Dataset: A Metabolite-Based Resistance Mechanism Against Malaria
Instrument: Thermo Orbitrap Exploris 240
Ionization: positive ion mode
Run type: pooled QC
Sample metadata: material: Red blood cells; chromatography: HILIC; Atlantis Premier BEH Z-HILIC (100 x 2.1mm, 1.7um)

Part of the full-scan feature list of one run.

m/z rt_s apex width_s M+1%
383.1379 371 4.6e5 10 15
203.2227 371 1.1e5 8 -
241.1461 371 7.6e4 8 -
60.0555 372 4.1e5 7 -
130.1588 372 3.2e5 23 -
193.0202 372 1.5e5 8 -
86.0963 372 1.5e5 84 -
61.0589 373 5.9e4 9 -
133.0316 374 2.8e5 13 -
190.1435 374 2.2e5 10 11
138.0484 374 1.2e5 12 -
158.0677 374 9.6e4 11 -
614.2710 374 7.2e4 12 -
195.1226 375 3.8e5 88 -
170.1173 375 2.4e5 12 12
184.9853 375 2.3e5 6 -
146.1650 375 1.5e5 13 14
104.0527 375 1.5e5 11 -
278.1165 375 1.2e5 10 -
389.3119 375 1.1e5 9 20
241.1466 375 9.7e4 10 -
258.1268 375 9.4e4 8 17
155.0686 375 9.3e4 12 -
208.0999 375 8.5e4 10 -
227.1171 375 6.7e4 6 -
109.0631 375 6.1e4 12 -
203.2227 376 1.5e5 7 10
61.0526 376 6.3e4 9 -
60.0555 377 4.1e5 7 -
241.1613 377 8.9e4 15 -
72.0807 377 1.6e5 15 -
276.1550 377 9.8e4 22 -
145.1334 377 7.6e4 17 -
172.0942 377 7.2e4 11 -
202.1435 378 9.6e4 20 -
97.0758 379 1.1e5 105 -
176.1389 379 1.1e5 8 -
174.1123 380 1.5e5 10 -
130.1588 384 3.8e5 12 -
147.1144 384 1.6e5 7 -
87.0439 384 1.1e5 8 -
146.1099 384 6.7e4 10 -
146.1241 384 6.2e4 11 -
194.1172 385 4.4e5 42 -
251.0693 385 3.9e5 13 10
146.1142 385 3.2e5 10 -
171.1490 385 2.6e5 95 -
146.1214 386 3.3e5 7 -
146.1225 386 1.6e5 7 -
476.2498 386 1.4e5 8 26
147.1236 386 8.0e4 10 -
147.1146 387 1.7e5 7 -
188.1334 387 8.1e4 9 -
146.1246 387 6.0e4 7 -
130.1589 388 4.0e5 15 -
214.1435 388 1.0e5 20 -
188.1323 388 6.9e4 8 -
223.0308 389 4.5e5 11 8
240.1803 389 1.1e5 32 -
83.0602 390 2.0e5 14 -
388.3166 391 7.2e4 39 -
102.1275 392 1.0e5 13 -
186.1122 393 5.5e5 9 9
184.9853 394 2.9e5 19 -
241.1612 395 9.9e4 71 -
115.0864 397 7.1e4 25 -
194.1173 398 5.0e5 13 -
232.1096 398 2.1e5 9 13
374.3009 399 1.2e5 40 -
158.1174 399 9.3e4 13 -
200.1279 399 8.6e4 18 -
90.0912 400 1.3e5 108 -
113.1072 401 3.0e5 50 -
90.0548 401 1.8e5 23 -
130.1589 402 3.5e5 6 -
114.0660 402 2.2e5 85 -
175.1439 402 1.7e5 5 -
375.3213 402 8.0e4 23 24
168.1130 403 7.0e4 9 -
278.1166 403 3.2e5 9 12
184.9853 403 3.1e5 8 -
76.0392 403 1.5e5 52 -
189.9875 403 1.1e5 7 -
341.0118 403 7.3e4 6 -
241.1479 404 1.1e5 10 -
212.1061 404 9.3e4 13 -
174.0136 404 8.3e4 7 -
217.1544 405 6.5e4 7 -
708.5107 405 6.4e4 13 -
194.1173 406 3.5e5 7 -
168.0687 406 1.6e5 19 -
148.0967 406 1.2e5 12 -
184.9853 409 2.8e5 4 -
310.0619 409 6.2e4 13 -
160.0920 409 6.2e4 6 -
202.0530 410 3.4e5 10 8
276.1551 410 2.3e5 15 -
84.0806 411 2.0e5 7 -
182.1173 411 9.1e4 9 -
242.9909 411 8.2e4 9 -
